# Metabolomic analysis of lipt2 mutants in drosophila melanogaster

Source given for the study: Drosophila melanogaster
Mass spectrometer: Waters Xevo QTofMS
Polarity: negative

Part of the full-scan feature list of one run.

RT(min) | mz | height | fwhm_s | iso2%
8.77 | 547.948 | 5.1e0 | 7 | -
8.78 | 128.959 | 1.0e1 | 7 | -
8.79 | 154.093 | 4.1e0 | 8 | -
8.80 | 188.971 | 1.2e1 | 6 | -
8.80 | 157.087 | 1.1e1 | 6 | -
8.82 | 89.025 | 1.4e1 | 3 | -
8.82 | 218.008 | 1.2e1 | 9 | -
8.82 | 182.984 | 5.9e0 | 3 | -
8.83 | 116.973 | 2.0e0 | 3 | -
8.84 | 240.968 | 1.2e1 | 4 | -
8.84 | 157.083 | 1.2e1 | 13 | -
8.84 | 87.048 | 5.7e0 | 3 | -
8.85 | 627.921 | 7.1e0 | 9 | -
8.85 | 186.072 | 3.0e0 | 5 | -
8.86 | 61.990 | 2.0e0 | 6 | -
8.87 | 118.922 | 1.2e1 | 11 | -
8.87 | 623.893 | 7.0e0 | 5 | -
8.87 | 129.018 | 5.1e0 | 6 | -
8.89 | 778.452 | 1.2e1 | 3 | -
8.89 | 511.106 | 1.1e1 | 7 | -
8.89 | 133.012 | 6.8e0 | 8 | -
8.89 | 121.032 | 5.1e0 | 6 | -
8.90 | 111.007 | 7.1e0 | 6 | -
8.91 | 96.963 | 8.1e0 | 8 | -
8.92 | 260.106 | 7.1e0 | 7 | -
8.93 | 70.948 | 9.1e0 | 9 | -
8.93 | 72.943 | 8.1e0 | 11 | -
8.93 | 117.019 | 5.1e0 | 4 | -
8.94 | 535.952 | 1.2e1 | 8 | -
8.94 | 264.134 | 7.1e0 | 6 | -
8.94 | 789.441 | 6.1e0 | 7 | -
8.94 | 128.043 | 3.9e0 | 5 | -
8.96 | 589.940 | 1.2e1 | 5 | -
8.96 | 100.937 | 4.1e0 | 7 | -
8.96 | 88.986 | 4.1e0 | 5 | -
8.97 | 101.022 | 5.1e0 | 10 | -
8.98 | 169.052 | 7.1e0 | 8 | -
8.98 | 510.954 | 5.1e0 | 8 | -
8.99 | 172.829 | 1.2e1 | 6 | -
8.99 | 565.916 | 8.1e0 | 6 | -
